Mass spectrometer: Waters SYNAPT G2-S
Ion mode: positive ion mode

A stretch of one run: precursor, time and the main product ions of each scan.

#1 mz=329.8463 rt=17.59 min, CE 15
* 144.9314  58
* 158.9256  35
* 198.8744  21
* 208.8248  25
* 217.8461  42
* 232.8374  22
* 242.8842  20
* 249.8300  100
* 250.8136  20
* 250.8234  24
* 250.8362  38
* 269.8388  23
* 270.8378  41
* 270.8647  21
* 271.8429  22
* 273.8401  20
* 288.8505  46
* 289.8400  27

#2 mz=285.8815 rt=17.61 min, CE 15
* 117.9382  31
* 129.0689  13
* 135.9450  21
* 158.8869  18
* 172.8619  19
* 191.8580  14
* 192.8679  24
* 203.0539  17
* 209.8702  100
* 209.8780  51
* 211.8780  16
* 227.8815  33
* 227.8878  40
* 228.8579  13
* 245.8948  15
* 249.8338  13
* 253.0360  16
* 268.0163  12

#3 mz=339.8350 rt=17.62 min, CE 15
* 188.8575  52
* 189.8303  68
* 191.8694  45
* 201.8412  43
* 206.9007  55
* 209.1170  100
* 221.8578  55
* 222.8415  38
* 229.8512  57
* 233.8374  40
* 235.8343  57
* 245.8239  70
* 248.8329  48
* 256.8188  87
* 261.8508  57
* 264.7951  55
* 267.8339  47
* 279.8367  42

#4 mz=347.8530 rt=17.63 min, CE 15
* 136.0620  23
* 173.8560  6
* 185.8361  6
* 204.8330  100
* 206.8342  7
* 213.0499  6
* 222.8426  29
* 240.8513  7
* 249.8231  8
* 257.8591  6
* 266.8266  7
* 266.8460  7
* 268.8256  6
* 275.1592  6
* 288.7914  9
* 305.8672  8
* 311.8379  8
* 314.8435  6

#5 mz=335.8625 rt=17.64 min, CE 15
* 116.9171  54
* 144.8644  70
* 158.9238  96
* 164.9420  85
* 171.8573  54
* 191.8423  68
* 204.0606  54
* 204.8392  76
* 207.8813  74
* 208.8522  100
* 216.7964  70
* 218.8950  61
* 223.8376  54
* 231.8464  43
* 234.8661  41
* 251.0539  52
* 254.8435  46
* 277.7931  46

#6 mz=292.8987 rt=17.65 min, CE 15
* 113.8733  43
* 125.9211  62
* 128.8781  45
* 130.9873  48
* 134.8927  50
* 164.9235  93
* 168.0553  50
* 173.8373  38
* 174.9326  52
* 205.8854  67
* 214.8712  88
* 232.8317  88
* 240.8861  48
* 246.2175  60
* 259.8927  86
* 273.9046  74
* 274.1237  100
* 276.8955  40

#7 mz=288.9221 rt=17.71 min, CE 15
* 128.8718  100
* 130.9078  25
* 135.9747  66
* 156.8929  30
* 156.9578  28
* 172.8583  31
* 184.8810  37
* 185.8767  24
* 193.8960  48
* 196.9894  30
* 198.9202  32
* 204.8881  90
* 214.8788  56
* 224.8030  85
* 227.9253  32
* 263.9010  24
* 264.8949  34
* 280.7866  93

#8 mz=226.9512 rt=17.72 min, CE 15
* 140.9490  89
* 197.1399  100

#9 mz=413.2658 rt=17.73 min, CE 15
* 144.9289  51
* 190.9284  34
* 204.8364  92
* 211.8674  39
* 249.8143  41
* 262.7651  38
* 265.8022  79
* 265.8094  100
* 279.8321  36
* 284.8035  38
* 285.8136  69
* 291.7943  36
* 303.7322  35
* 327.8123  35
* 347.8235  45
* 355.8026  67
* 360.0365  53
* 368.7762  57

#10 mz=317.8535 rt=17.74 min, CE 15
* 134.9393  38
* 148.9828  41
* 160.0063  86
* 171.8590  30
* 172.8624  45
* 186.9133  30
* 187.8622  32
* 189.8643  36
* 208.8425  100
* 210.9202  64
* 214.8614  44
* 224.9115  36
* 231.8389  30
* 236.8726  32
* 250.8245  30
* 278.8589  42
* 287.7919  50
* 288.0045  45

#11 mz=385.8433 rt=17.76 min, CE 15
* 140.9625  44
* 141.0673  31
* 204.8392  77
* 210.8458  100
* 211.8422  30
* 212.8367  38
* 213.8337  37
* 214.8587  28
* 256.8542  44
* 265.8381  30
* 270.0667  28
* 273.8512  45
* 286.7953  43
* 302.8047  37
* 336.3009  28
* 340.8452  30
* 348.8941  39
* 368.6635  31

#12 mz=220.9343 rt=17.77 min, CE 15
* 111.8918  41
* 120.9546  70
* 133.9161  100
* 198.3048  59
* 205.7332  65

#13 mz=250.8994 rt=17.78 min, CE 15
* 132.9007  59
* 150.9127  75
* 164.8802  100
* 167.9171  62
* 168.9188  53
* 194.0073  46
* 204.8330  88
* 223.0861  78

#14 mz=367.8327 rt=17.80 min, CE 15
* 116.9289  58
* 187.8317  54
* 204.8301  76
* 206.8460  42
* 206.8638  66
* 217.8485  49
* 222.1242  63
* 235.8994  44
* 240.8842  47
* 244.7906  100
* 249.8501  71
* 258.3059  59
* 265.8523  47
* 289.9103  46
* 303.0393  46
* 309.7376  54
* 310.8033  47
* 325.0420  95

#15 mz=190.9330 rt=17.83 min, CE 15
* 133.9054  71
* 150.9180  100

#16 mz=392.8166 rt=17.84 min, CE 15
* 140.9179  40
* 163.9638  53
* 196.8945  47
* 198.8794  53
* 219.8661  38
* 228.0338  42
* 240.8856  48
* 241.8500  38
* 257.8263  100
* 258.8470  62
* 278.7934  50
* 290.8030  98
* 296.8357  97
* 321.7922  40
* 334.7957  77
* 348.7871  43
* 372.0867  42
* 378.1679  47

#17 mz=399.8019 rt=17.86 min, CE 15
* 193.8416  76
* 210.8637  54
* 214.8621  48
* 222.9070  48
* 244.7881  50
* 264.7996  100
* 271.8764  94
* 275.0248  68
* 296.8329  68
* 300.2572  88
* 302.9479  64
* 306.7826  72
* 320.7747  96
* 326.7974  68
* 335.8188  60
* 337.8218  78
* 340.8189  70
* 363.7903  52

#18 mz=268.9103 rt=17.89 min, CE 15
* 112.0876  48
* 131.0672  29
* 140.8700  52
* 144.9299  35
* 160.9218  82
* 161.8774  45
* 171.0662  40
* 171.8618  32
* 180.8680  31
* 189.8680  28
* 189.8763  51
* 206.9057  51
* 210.8785  100
* 211.8804  42
* 212.8775  29
* 215.2113  45
* 227.8808  40
* 230.8902  32

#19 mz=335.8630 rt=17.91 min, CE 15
* 132.9045  89
* 141.0027  58
* 143.9698  89
* 171.8406  96
* 183.1141  56
* 186.8325  100
* 190.8752  54
* 192.8793  42
* 201.0252  47
* 204.8330  40
* 206.8995  80
* 207.1003  56
* 209.8550  40
* 228.2215  82
* 238.0782  46
* 250.9184  49
* 272.8536  43
* 279.8395  60

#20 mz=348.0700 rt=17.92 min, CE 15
* 112.8983  15
* 129.9026  14
* 136.0615  15
* 136.0658  14
* 156.9233  16
* 204.8351  100
* 211.8490  15
* 222.8393  12
* 222.8459  37
* 240.8312  17
* 248.8066  13
* 249.8370  18
* 263.8628  10
* 266.8289  35
* 267.3203  11
* 267.8424  10
* 270.8486  11
* 274.8648  14

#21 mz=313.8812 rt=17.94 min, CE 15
* 118.8748  51
* 123.0487  93
* 167.8350  89
* 189.8347  61
* 205.8380  66
* 210.8795  100
* 212.0800  50
* 212.8579  48
* 214.8296  70
* 214.8871  77
* 216.8561  55
* 221.2421  70
* 224.0700  55
* 226.8790  52
* 227.8808  57
* 229.8719  95
* 254.9006  64
* 263.7036  64

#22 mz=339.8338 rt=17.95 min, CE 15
* 171.8604  55
* 182.8997  21
* 187.8344  21
* 188.8595  18
* 188.8676  26
* 195.9052  24
* 200.0257  25
* 208.8475  22
* 210.8953  22
* 215.8769  30
* 233.8447  44
* 262.8036  20
* 276.8449  21
* 280.8357  32
* 281.0439  71
* 298.2135  100
* 315.1562  39
* 337.1792  23

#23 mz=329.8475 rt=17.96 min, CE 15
* 132.9037  47
* 137.0218  92
* 191.8450  37
* 193.1054  37
* 195.8878  35
* 208.8911  35
* 210.8131  53
* 211.8804  41
* 232.8297  49
* 247.8413  35
* 249.8263  99
* 249.8351  96
* 249.8779  35
* 250.8376  46
* 269.8454  100
* 270.8459  42
* 271.8489  60
* 288.8582  46

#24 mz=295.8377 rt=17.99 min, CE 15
* 159.0147  15
* 171.8572  100
* 171.8645  14
* 174.1454  20
* 187.9754  18
* 189.8691  19
* 190.8719  14
* 202.8899  16
* 207.8752  46
* 209.8682  13
* 210.8751  21
* 211.8867  14
* 227.8768  16
* 231.8627  13
* 234.8651  14
* 235.8763  25
* 237.1650  16
* 251.8657  18

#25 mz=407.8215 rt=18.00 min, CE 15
* 134.0251  39
* 206.9057  31
* 254.8414  35
* 264.7975  100
* 278.8294  37
* 292.8578  34
* 298.7968  33
* 298.8114  40
* 300.8242  28
* 302.8520  26
* 316.8166  32
* 321.8235  28
* 325.8109  28
* 326.7997  80
* 327.7716  56
* 340.8437  41
* 349.7799  32
* 351.7695  40

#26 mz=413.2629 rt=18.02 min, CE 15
* 114.0708  100
* 140.0723  33
* 158.9664  29
* 173.8727  43
* 204.8316  51
* 259.7657  34
* 263.8144  44
* 265.8018  63
* 273.8656  42
* 276.8074  35
* 278.8444  33
* 283.7769  30
* 293.8232  38
* 301.1379  34
* 302.8755  38
* 339.8264  35
* 366.7643  46
* 389.0150  32

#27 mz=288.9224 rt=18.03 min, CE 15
* 118.9363  39
* 128.8727  39
* 133.0709  31
* 168.9233  53
* 176.8805  45
* 184.8617  35
* 189.8816  35
* 200.8356  43
* 203.8808  39
* 212.1127  51
* 212.8703  47
* 214.8802  41
* 229.8761  100
* 232.8298  78
* 236.9015  84
* 248.8916  47
* 252.9004  57
* 267.7917  33

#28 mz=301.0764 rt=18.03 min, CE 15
* 119.0894  32
* 156.8915  32
* 172.8600  100
* 175.8512  32
* 180.8730  55
* 193.8591  43
* 194.8728  37
* 195.8884  32
* 209.8714  40
* 212.8758  31
* 219.8272  46
* 242.8329  28
* 255.1052  35
* 256.8746  37
* 258.9040  60
* 269.9043  31
* 270.9025  37
* 284.9122  32

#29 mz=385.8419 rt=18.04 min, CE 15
* 132.9054  49
* 142.0392  100
* 186.8979  60
* 206.0614  48
* 242.1488  74
* 249.8381  55
* 256.8495  98
* 264.8405  55
* 265.8060  46
* 289.8657  55
* 292.8723  40
* 295.8083  75
* 301.0298  43
* 317.8521  40
* 318.8543  69
* 323.8269  59
* 348.8119  45
* 352.8536  40

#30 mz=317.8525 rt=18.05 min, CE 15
* 108.9153  35
* 128.0609  43
* 163.9638  63
* 178.0743  34
* 178.9342  44
* 184.8888  29
* 186.8635  29
* 188.8785  31
* 190.8540  44
* 192.8793  38
* 194.8327  53
* 204.8846  81
* 209.8386  40
* 232.8332  100
* 233.8564  34
* 236.8219  29
* 272.8864  41
* 301.8563  29

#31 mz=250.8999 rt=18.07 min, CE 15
* 131.9018  40
* 133.8776  40
* 134.9392  33
* 141.9149  34
* 145.0275  39
* 150.9137  43
* 150.9183  14
* 151.8652  26
* 151.9191  100
* 171.8556  49
* 177.0685  23
* 193.2331  25
* 207.9046  26
* 211.9266  25
* 212.8850  29
* 227.1260  43
* 238.2408  29

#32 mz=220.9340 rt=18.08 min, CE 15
* 111.8914  100
* 121.0672  50
* 121.0908  57
* 129.9026  74
* 133.9143  47
* 175.9371  60

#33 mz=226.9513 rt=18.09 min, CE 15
* 132.9010  79
* 132.9054  95
* 149.9023  65
* 167.0566  100

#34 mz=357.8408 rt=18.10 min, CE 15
* 162.8327  100
* 177.0230  58
* 197.8635  47
* 211.7971  42
* 224.9106  89
* 226.9020  60
* 247.8993  51
* 250.8753  42
* 254.8470  56
* 260.8798  46
* 267.8422  46
* 270.8000  74
* 272.8575  67
* 274.8518  75
* 294.8048  74
* 311.8375  72
* 324.8114  44
* 352.9095  60

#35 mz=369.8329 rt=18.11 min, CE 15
* 178.9093  42
* 204.8332  52
* 225.8339  42
* 228.7884  46
* 229.8035  76
* 249.1537  56
* 249.8366  46
* 251.9653  44
* 267.7838  76
* 267.8474  40
* 267.9984  60
* 272.8123  58
* 276.8058  100
* 282.8008  54
* 286.8114  40
* 305.8619  48
* 309.7952  42
* 311.7743  54

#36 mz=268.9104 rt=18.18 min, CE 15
* 120.9565  45
* 127.8887  32
* 145.0762  34
* 148.9223  36
* 155.8485  98
* 156.8865  53
* 184.8954  36
* 188.9146  45
* 190.8720  45
* 192.8795  36
* 194.8696  30
* 199.0917  34
* 204.9051  55
* 209.8752  100
* 210.8813  55
* 211.8905  36
* 228.8901  37
* 251.8708  62

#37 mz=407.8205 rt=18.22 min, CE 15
* 164.9200  18
* 175.8871  21
* 183.9387  18
* 201.8614  21
* 212.8486  16
* 214.8461  18
* 214.9599  23
* 224.8051  23
* 244.8224  16
* 257.9201  23
* 264.8002  100
* 274.8058  28
* 297.7776  23
* 298.8008  17
* 298.8611  26
* 302.8294  30
* 326.8010  17
* 342.8494  18

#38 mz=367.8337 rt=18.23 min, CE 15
* 177.9811  44
* 204.8388  78
* 206.8257  52
* 228.8485  44
* 235.8483  44
* 246.8458  64
* 248.7984  49
* 249.8476  61
* 265.7834  51
* 269.7993  67
* 284.8788  69
* 289.8468  41
* 293.8195  46
* 304.8681  77
* 309.7938  100
* 325.8215  49
* 330.8126  89
* 330.8404  51

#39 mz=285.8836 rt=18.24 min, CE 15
* 193.8853  12
* 198.9280  17
* 209.8713  100
* 209.8768  87
* 210.8686  52
* 210.8756  39
* 211.8713  32
* 212.8632  16
* 220.8781  11
* 226.8855  18
* 227.8822  26
* 229.8757  57
* 244.9163  26
* 245.8934  19
* 250.8990  11
* 252.8907  12
* 266.3131  11
* 267.2080  13

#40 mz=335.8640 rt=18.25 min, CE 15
* 117.9330  36
* 136.0625  51
* 171.8590  100
* 189.8716  58
* 191.8440  32
* 193.0645  36
* 204.8372  49
* 205.8333  32
* 216.9241  83
* 224.8998  41
* 224.9177  34
* 251.8431  55
* 252.8470  34
* 265.7845  32
* 267.8445  31
* 270.8495  64
* 275.8545  35
* 279.8607  58

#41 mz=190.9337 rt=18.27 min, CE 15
* 132.9003  72
* 132.9056  47
* 145.3852  51
* 150.9159  100
* 165.7246  43
* 183.6587  65

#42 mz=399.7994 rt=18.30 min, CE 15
* 164.9307  57
* 195.8998  49
* 206.1864  62
* 208.9131  53
* 240.8734  64
* 244.8032  49
* 248.8309  49
* 249.8372  85
* 252.9649  55
* 259.1072  60
* 272.8103  49
* 286.0300  100
* 289.1776  49
* 296.2898  51
* 312.8056  85
* 320.7538  53
* 324.0968  51
* 347.7475  51

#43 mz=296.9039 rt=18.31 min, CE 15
* 132.9185  42
* 152.0645  52
* 171.8532  47
* 171.8621  100
* 175.8896  53
* 189.8644  58
* 189.8719  54
* 191.8759  50
* 192.8665  45
* 207.8783  52
* 209.8747  99
* 210.8753  49
* 211.8872  43
* 211.8924  67
* 255.8353  45
* 255.8796  58
* 261.8657  77
* 286.7929  55

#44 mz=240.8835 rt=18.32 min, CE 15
* 102.7838  63
* 140.9092  73
* 201.8535  100
* 216.9410  70

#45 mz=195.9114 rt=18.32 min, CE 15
* 138.8466  100
* 157.1037  53

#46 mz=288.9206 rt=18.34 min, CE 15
* 108.0476  82
* 114.8771  76
* 117.9128  43
* 130.1186  100
* 162.9327  43
* 166.8693  71
* 172.8633  39
* 183.0402  41
* 184.8880  69
* 211.8613  45
* 212.8678  55
* 212.8734  41
* 227.9659  71
* 229.8745  92
* 229.8848  100
* 232.9169  96
* 237.7922  39
* 253.8823  43

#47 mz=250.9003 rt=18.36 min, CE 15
* 126.8733  80
* 133.9114  38
* 142.9086  35
* 145.1566  55
* 150.9159  77
* 150.9595  50
* 156.8874  40
* 167.9165  50
* 169.9326  90
* 176.8986  40
* 187.0806  65
* 189.8890  58
* 190.9316  75
* 192.9795  100
* 243.0429  38

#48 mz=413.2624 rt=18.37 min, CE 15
* 204.8197  46
* 204.8307  94
* 204.8384  45
* 223.0814  84
* 249.8400  48
* 258.7713  57
* 258.8486  60
* 260.7701  100
* 265.8044  53
* 265.8488  60
* 267.8481  38
* 277.8513  41
* 294.8056  41
* 305.7928  40
* 311.8126  43
* 366.7642  49
* 373.8110  66
* 413.2586  46

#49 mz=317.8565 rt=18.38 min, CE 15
* 124.9372  47
* 132.9031  68
* 143.8582  50
* 147.0084  50
* 156.8860  61
* 170.9010  79
* 193.1572  53
* 195.8934  66
* 200.8025  66
* 203.8244  50
* 215.8275  52
* 230.8391  100
* 231.1313  74
* 233.8380  84
* 237.8386  55
* 254.8821  89
* 255.8737  55
* 293.2953  97

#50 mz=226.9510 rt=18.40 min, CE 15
* 119.0748  27
* 128.8454  24
* 130.9103  24
* 132.9062  100
* 132.9106  19
* 158.0603  86
* 167.9137  24
* 171.1315  31
* 186.8893  16
* 223.0663  43

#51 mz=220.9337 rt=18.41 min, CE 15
* 102.9249  38
* 111.8937  39
* 123.0916  31
* 129.9065  56
* 131.9083  31
* 132.9042  35
* 133.0671  60
* 133.9155  100
* 150.9062  31
* 156.9151  60
* 190.9295  52
* 191.0095  29

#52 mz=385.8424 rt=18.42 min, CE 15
* 114.9203  68
* 140.9144  46
* 158.1271  55
* 194.8725  45
* 200.8549  91
* 202.8297  49
* 242.8493  85
* 256.8462  66
* 265.8125  58
* 267.7954  50
* 293.9462  47
* 295.8310  57
* 297.8304  47
* 297.8531  64
* 325.8072  85
* 326.7948  100
* 345.8095  68
* 352.7947  51

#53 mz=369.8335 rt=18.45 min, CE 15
* 140.9185  56
* 141.8629  49
* 187.9137  33
* 188.0596  65
* 203.8643  100
* 227.7886  39
* 230.8298  35
* 248.8192  39
* 264.8056  39
* 265.8261  40
* 266.8377  51
* 268.1048  33
* 271.1242  33
* 299.2915  40
* 309.7906  35
* 310.8039  39
* 327.8063  35
* 335.1208  49

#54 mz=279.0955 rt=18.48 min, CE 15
* 128.0610  5
* 128.0643  5
* 153.0719  4
* 171.0371  9
* 173.0522  7
* 201.0471  100
* 202.0499  23
* 279.0930  36

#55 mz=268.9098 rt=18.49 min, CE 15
* 122.9493  30
* 144.8686  32
* 152.0383  47
* 152.9002  32
* 160.9165  38
* 171.8554  40
* 171.9091  30
* 189.8530  81
* 192.8763  30
* 209.8678  100
* 210.8793  36
* 210.8858  50
* 210.9001  30
* 212.8658  32
* 215.7911  83
* 222.8911  43
* 228.8943  40
* 233.8614  55

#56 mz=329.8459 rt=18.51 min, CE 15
* 132.9016  84
* 132.9047  43
* 140.9169  61
* 196.0948  54
* 212.8454  57
* 231.8152  49
* 232.8295  76
* 240.8778  100
* 249.8310  86
* 268.8718  50
* 269.8380  70
* 269.8476  54
* 270.8401  100
* 271.1275  44
* 271.8382  56
* 287.8473  60
* 288.8532  69
* 312.8766  60

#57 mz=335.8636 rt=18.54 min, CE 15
* 109.9830  47
* 110.9893  45
* 114.9215  33
* 153.1256  93
* 171.8619  43
* 190.8470  35
* 205.8540  32
* 206.9020  100
* 207.8811  50
* 208.8405  39
* 220.1782  47
* 236.8433  90
* 239.8485  33
* 241.2195  32
* 271.8498  35
* 290.8507  33
* 318.7489  46
* 329.7759  54

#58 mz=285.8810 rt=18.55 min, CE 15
* 147.9052  5
* 175.8733  4
* 192.8700  10
* 192.8754  17
* 192.8822  5
* 209.8740  100
* 210.2457  5
* 210.8710  7
* 211.8651  4
* 211.8712  5
* 212.8716  6
* 216.8883  4
* 225.1251  5
* 227.8866  15
* 228.8617  10
* 246.8552  5
* 249.8331  8
* 277.1450  5

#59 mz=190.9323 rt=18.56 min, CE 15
* 110.0620  27
* 132.9057  43
* 135.0490  31
* 152.9146  26
* 168.9243  100

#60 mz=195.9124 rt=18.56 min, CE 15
* 107.0723  25
* 127.8612  25
* 138.9507  51
* 139.8646  26
* 140.9113  26
* 140.9596  100
* 144.9657  53

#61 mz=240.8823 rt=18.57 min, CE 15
* 114.8692  10
* 119.0307  9
* 125.9545  9
* 126.9152  18
* 136.9076  24
* 139.1803  100
* 142.8865  8
* 146.0980  11
* 151.8877  9
* 151.9207  14
* 155.8540  10
* 161.9167  12
* 172.1904  19
* 172.8586  10
* 199.9670  16
* 213.8997  22
* 225.8611  8

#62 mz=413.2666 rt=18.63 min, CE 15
* 181.0188  28
* 201.8550  36
* 211.8644  33
* 257.8480  27
* 272.8033  28
* 273.8002  62
* 283.8203  40
* 289.9731  32
* 294.8760  29
* 302.1419  35
* 303.0544  27
* 322.7996  57
* 336.7550  29
* 351.8388  27
* 355.8041  38
* 357.7956  34
* 369.8261  27
* 413.2676  100

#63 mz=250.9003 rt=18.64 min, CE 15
* 121.0748  47
* 127.8650  52
* 133.9124  48
* 135.0511  35
* 135.9924  47
* 136.0606  38
* 151.8921  62
* 154.8736  43
* 161.9199  36
* 169.9246  50
* 186.9162  45
* 202.9203  100
* 219.0793  40
* 225.8528  62

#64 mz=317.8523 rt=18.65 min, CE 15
* 132.9034  45
* 158.8930  45
* 170.8719  48
* 184.8884  64
* 202.0744  41
* 209.8745  64
* 218.8411  100
* 225.8988  38
* 228.8022  41
* 247.8250  70
* 252.8794  50
* 258.8546  62
* 269.8249  96
* 277.8232  43
* 279.8622  43
* 301.7122  41
* 302.8109  55
* 304.7932  64

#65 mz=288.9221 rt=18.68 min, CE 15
* 132.9037  55
* 133.0913  44
* 133.9006  37
* 134.9027  63
* 144.8635  66
* 194.8683  100
* 198.8495  42
* 211.8718  56
* 212.8649  37
* 213.8493  39
* 213.8672  39
* 231.8237  48
* 236.8921  44
* 248.1687  48
* 254.9320  39
* 263.8250  52
* 270.8506  39
* 274.8757  37

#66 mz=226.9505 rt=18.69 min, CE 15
* 112.8991  49
* 130.9062  92
* 132.9044  85
* 149.9120  59
* 155.8936  100
* 156.8914  38
* 167.9179  90
* 167.9349  36

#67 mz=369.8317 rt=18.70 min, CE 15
* 124.9678  74
* 208.9358  62
* 209.9004  79
* 238.8758  91
* 239.8789  68
* 241.8496  65
* 249.8406  93
* 254.8542  100
* 260.8506  56
* 264.8377  59
* 264.8753  85
* 276.8251  62
* 284.8720  56
* 290.8655  59
* 312.8031  56
* 313.8092  68
* 329.8513  68
* 350.7816  56

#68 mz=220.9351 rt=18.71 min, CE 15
* 115.0529  36
* 130.8990  16
* 131.0729  29
* 132.9009  16
* 133.9054  20
* 133.9121  100
* 150.0660  17
* 150.9159  18
* 157.8950  34
* 168.9291  26
* 178.0744  32
* 178.9209  23
* 179.0762  21
* 191.9457  24

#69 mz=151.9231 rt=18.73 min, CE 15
* 120.0836  100
* 120.3563  83
* 133.9320  47

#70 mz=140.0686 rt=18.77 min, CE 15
* 102.0564  100

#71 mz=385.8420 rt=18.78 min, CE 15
* 168.9489  33
* 186.9151  40
* 191.8977  42
* 210.8495  100
* 213.8681  44
* 246.0208  40
* 249.8371  39
* 249.8545  68
* 252.7766  38
* 254.8434  51
* 263.8147  51
* 268.8470  40
* 279.8270  68
* 279.8367  50
* 282.8094  71
* 298.8240  43
* 301.8261  50
* 341.8423  50

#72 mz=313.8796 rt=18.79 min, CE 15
* 143.1412  31
* 156.8941  26
* 162.8352  33
* 171.8580  84
* 184.1180  21
* 189.8318  22
* 189.8451  48
* 189.8721  21
* 198.8651  22
* 204.8905  20
* 205.8382  27
* 205.8722  23
* 209.8677  60
* 214.8789  100
* 228.8617  24
* 233.8414  23
* 234.8453  24
* 255.1793  26

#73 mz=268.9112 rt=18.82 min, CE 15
* 122.9466  36
* 127.8895  23
* 129.8620  29
* 138.9121  30
* 160.8874  24
* 160.9163  30
* 190.8564  25
* 192.8703  38
* 196.8345  23
* 209.8714  23
* 210.8734  29
* 210.8809  100
* 212.8568  35
* 212.8732  33
* 212.8869  86
* 227.9072  33
* 234.8417  40
* 262.9453  32

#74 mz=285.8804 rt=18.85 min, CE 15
* 118.9201  7
* 166.1081  8
* 170.0936  9
* 172.8682  9
* 192.8676  9
* 197.8801  13
* 200.9354  7
* 207.8881  8
* 209.8731  100
* 210.8685  9
* 210.8753  23
* 212.8728  13
* 220.8584  10
* 220.8816  8
* 227.8859  28
* 231.8171  7
* 250.8924  10
* 250.9008  16
